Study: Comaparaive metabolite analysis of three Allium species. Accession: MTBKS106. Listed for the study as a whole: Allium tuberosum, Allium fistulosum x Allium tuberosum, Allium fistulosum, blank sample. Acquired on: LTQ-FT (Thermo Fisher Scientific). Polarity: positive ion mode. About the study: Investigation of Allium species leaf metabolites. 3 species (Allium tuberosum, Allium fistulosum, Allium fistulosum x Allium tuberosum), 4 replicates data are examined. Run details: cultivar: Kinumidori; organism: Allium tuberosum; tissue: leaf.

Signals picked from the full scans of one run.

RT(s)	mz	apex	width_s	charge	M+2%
5	309.999	5.3e5	12	-	-
17	309.999	5.0e5	6	1	-
20	308.001	5.1e5	13	-	-
33	308.001	6.0e5	35	-	-
37	309.999	4.9e5	6	-	-
39	235.181	3.5e5	26	1	-
40	311.996	1.7e5	10	-	-
50	308.002	4.5e5	9	1	10
52	309.999	5.9e5	10	-	-
52	235.181	3.8e5	18	1	-
55	609.272	3.7e5	22	1	-
57	308.002	4.0e5	7	1	-
57	376.039	9.8e4	19	-	-
59	309.998	5.0e5	15	-	-
59	235.181	3.6e5	6	-	-
59	311.996	1.8e5	7	1	-
62	235.181	2.8e5	4	-	-
66	235.181	3.3e5	7	-	-
74	309.998	5.3e5	6	1	-
74	308.002	4.9e5	7	-	-
74	235.181	3.6e5	18	-	-
84	311.996	1.9e5	10	-	-
90	309.998	6.8e5	22	1	37
91	235.181	3.6e5	19	-	-
92	610.276	1.1e5	12	-	-
94	308.002	4.8e5	6	-	-
107	308.001	8.2e5	16	-	-
107	609.272	5.1e5	49	1	-
107	311.002	1.1e5	36	-	-
108	235.181	4.5e5	17	1	-
117	308.001	6.6e5	13	1	94
117	235.181	4.3e5	15	1	-
117	311.995	2.3e5	28	-	-
120	308.002	4.3e5	7	1	10
136	235.181	3.4e5	10	1	-
140	235.181	3.5e5	13	1	-
142	308.001	5.3e5	29	1	95
154	309.999	5.6e5	4	1	36
154	308.002	5.0e5	9	1	99
154	376.039	9.9e4	7	-	-
162	235.181	3.6e5	16	1	-
165	311.995	2.4e5	13	1	-
184	309.998	6.5e5	20	1	3
184	235.181	4.2e5	36	-	-
189	308.001	6.9e5	44	1	61
189	376.039	1.0e5	29	1	-
205	309.998	7.9e5	19	-	-
205	235.181	3.8e5	19	-	-
209	308.002	4.5e5	6	-	-
209	376.039	9.5e4	14	-	-
213	311.995	2.8e5	28	-	-
213	311.002	9.0e4	14	1	-
218	308.002	5.1e5	6	1	-
218	235.181	4.0e5	10	-	-
225	810.919	3.0e6	9	1	1
225	811.421	1.3e6	17	1	-
225	308.001	1.2e6	28	1	97
225	609.272	8.0e5	39	1	-
225	235.181	6.0e5	7	1	-
225	311.995	4.3e5	9	1	10
225	611.289	2.9e5	20	-	-
225	810.437	2.1e5	22	2	-
225	553.264	2.0e5	7	3	-
225	376.039	1.6e5	15	-	-
225	265.954	1.4e5	18	-	-
225	540.615	1.1e5	6	3	-
225	267.951	1.1e5	7	-	-
226	308.002	4.6e5	6	1	-
229	235.181	3.3e5	7	1	-
234	235.181	2.8e5	7	-	-
243	309.999	4.3e5	9	-	-
243	235.181	3.6e5	29	-	-
251	311.995	1.8e5	31	-	-
257	308.002	4.5e5	18	-	-
269	235.181	3.6e5	13	-	-
273	308.002	4.5e5	9	-	-
279	311.995	2.1e5	25	-	-
279	376.039	9.4e4	22	-	-
281	309.998	6.0e5	32	-	-
281	235.181	4.1e5	15	-	-
290	308.002	4.6e5	12	-	-
297	376.039	9.2e4	29	-	-
301	309.998	6.4e5	12	1	39
301	609.272	4.5e5	48	1	-
301	235.181	4.1e5	13	1	-
301	309.005	8.6e4	13	-	-
307	308.002	4.3e5	7	-	-
310	308.001	7.6e5	17	-	-
311	309.999	4.8e5	9	-	-
326	309.999	5.5e5	4	1	37
326	235.181	3.7e5	28	1	-
326	376.039	8.8e4	19	-	-
327	308.002	4.8e5	6	-	-
330	308.001	5.8e5	18	-	-
338	309.998	6.1e5	18	1	1
338	609.272	4.7e5	28	-	-
338	376.039	8.8e4	18	-	-
341	235.181	3.3e5	16	1	-
342	308.001	6.3e5	22	1	-
355	235.181	3.4e5	4	1	-
